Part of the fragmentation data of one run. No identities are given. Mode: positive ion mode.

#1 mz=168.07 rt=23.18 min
strong (>30%): 150.0365 137.9597 126.0164 124.0193
medium (5-30%): 151.1252 139.9655 126.9424 124.9739 109.0145 108.0134 97.8605 95.9519
weak (<5%): 147.1727 136.1753 122.0227 110.1160 85.1092 84.0152

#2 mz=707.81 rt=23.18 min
strong (>30%): 690.2476 689.1489 665.6095 661.8063
medium (5-30%): 677.4647 672.2095 671.4533 664.1093 662.5551 648.6001 647.7653 646.5123 635.5448 625.3910 612.3209 610.9011 591.4199 580.4785 579.4013 532.9166 504.1110 500.5298 489.1727 470.2799 433.4409 401.3994 344.1667 250.0599

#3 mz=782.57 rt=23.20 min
strong (>30%): 765.2276 764.1289 725.3522 469.2380
medium (5-30%): 746.3436 745.8427 738.3793 737.8659 728.0867 722.2175 702.2896 655.0387 612.0434 599.4391 572.4451 544.9604 497.3135 496.1623 464.2312 453.9619 450.8408 437.1367 409.1750 393.8589 362.0555
weak (<5%): 692.2833 654.2991 458.2104

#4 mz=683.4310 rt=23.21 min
strong (>30%): 674.3986 665.0167 664.5103 625.4065
medium (5-30%): 673.8200 666.2244 665.6094 659.6780 653.4883 652.6857 648.4219 647.1371 629.8953 629.2418 624.7185 603.1351 595.5542 591.4792 576.0731 555.3970 521.1592 519.6014 506.9438 477.3652 453.2982 449.9045 368.9950 243.8327

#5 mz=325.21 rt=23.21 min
strong (>30%): 307.0365 269.2510
medium (5-30%): 308.0826 289.1424 279.0924 268.1463 247.0689 176.0943
weak (<5%): 297.0840 293.0408 281.1055 280.0897 271.1655 267.1647 263.1834 243.0503 213.1538 212.1808 201.0482 184.9870 165.0582

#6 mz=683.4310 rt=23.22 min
strong (>30%): 667.0624 666.0750
medium (5-30%): 683.4245 672.6518 653.4139 652.3079 648.2505 647.3666 641.1970 640.5448 639.2043 627.0610 626.4830 625.3503 604.0274 601.8087 581.8423 564.1384 563.4081 559.3152 552.2609 537.9919 500.1445 456.4195 428.0469 427.5017 288.9186 285.2872

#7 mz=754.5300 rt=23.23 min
strong (>30%): 736.2338 695.4044
medium (5-30%): 737.5334 736.9393 725.4116 718.2299 716.0497 710.8539 681.1138 626.9147 578.4008 571.3312 485.1984 413.1652 289.3105
weak (<5%): 686.3294 673.1967 661.3746 650.1128 648.5012 639.0352 638.4219 595.3601 572.1920 519.2506 449.2328 337.2382 233.1652

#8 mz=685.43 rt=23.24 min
strong (>30%): 667.0733 649.1644 605.1096
medium (5-30%): 667.9957 657.2844 651.5477 641.4369 639.3347 632.2374 631.2042 624.8165 621.1252 609.4161 595.0579 593.4664 568.5292 495.0606 470.2215 461.4321 393.3193 391.0924 361.3154 338.0064 330.2985
weak (<5%): 623.0095 469.3132 431.0818 256.0796

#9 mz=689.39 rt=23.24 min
strong (>30%): 671.1979 670.6700 653.1126
medium (5-30%): 682.1117 680.3118 672.3759 670.1307 651.0139 645.9492 644.9485 644.2335 643.3985 636.0627 627.7800 615.1688 611.0674 591.0904 585.4480 572.7335 533.2557 511.2010 485.4341 411.7269 361.0931 337.3246 326.7825 299.1664 270.8657

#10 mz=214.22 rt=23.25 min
strong (>30%): 196.9230 196.1530 172.8879 172.0591 130.1109
medium (5-30%): 198.9950 187.1476 186.1366 184.0585 182.0809 178.1823 171.1773 170.0533 168.0721 158.1430 154.0653 144.1850 139.8835 128.0052 118.1107 116.0721 102.0280
weak (<5%): 179.1277 155.1263 142.1646 95.9026 85.0107 71.9313

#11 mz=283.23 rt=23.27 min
strong (>30%): 265.1353
medium (5-30%): 266.1943 255.1744 247.0882 241.1784 237.1111 223.0532
weak (<5%): 251.1028 238.1003 229.2197 227.1314 225.2483 211.2198 210.0903 209.2352 199.1445 185.2311 181.1158 172.1431

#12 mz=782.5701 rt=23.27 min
strong (>30%): 765.2255 756.0964 740.1174 639.4388 620.9114 513.7531 363.1504 331.3805
medium (5-30%): 751.5029 737.6224 733.0780 711.3812 701.4609 688.7891 685.4448 655.9942 645.1987 642.0068 615.4895 614.3300 583.6638 547.4641 492.2870 456.8717 448.9209 417.8192 349.2296 244.0256

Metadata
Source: Spheciospongia vesparium
MS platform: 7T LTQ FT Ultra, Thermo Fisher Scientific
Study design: Dissolved organic matter in reef seawater was profiled to test how sponge metabolism changes its composition. Seawater entering (inhalant) and exiting (exhalent) two Caribbean sponge species was compared with off reef seawater.
Sample: method: reverse phase LC, positive ESI, FT-ICR; treatment: inhalant reef water; setting: near-shore hard bottom reef; material: seawater dissolved organic matter extract
Data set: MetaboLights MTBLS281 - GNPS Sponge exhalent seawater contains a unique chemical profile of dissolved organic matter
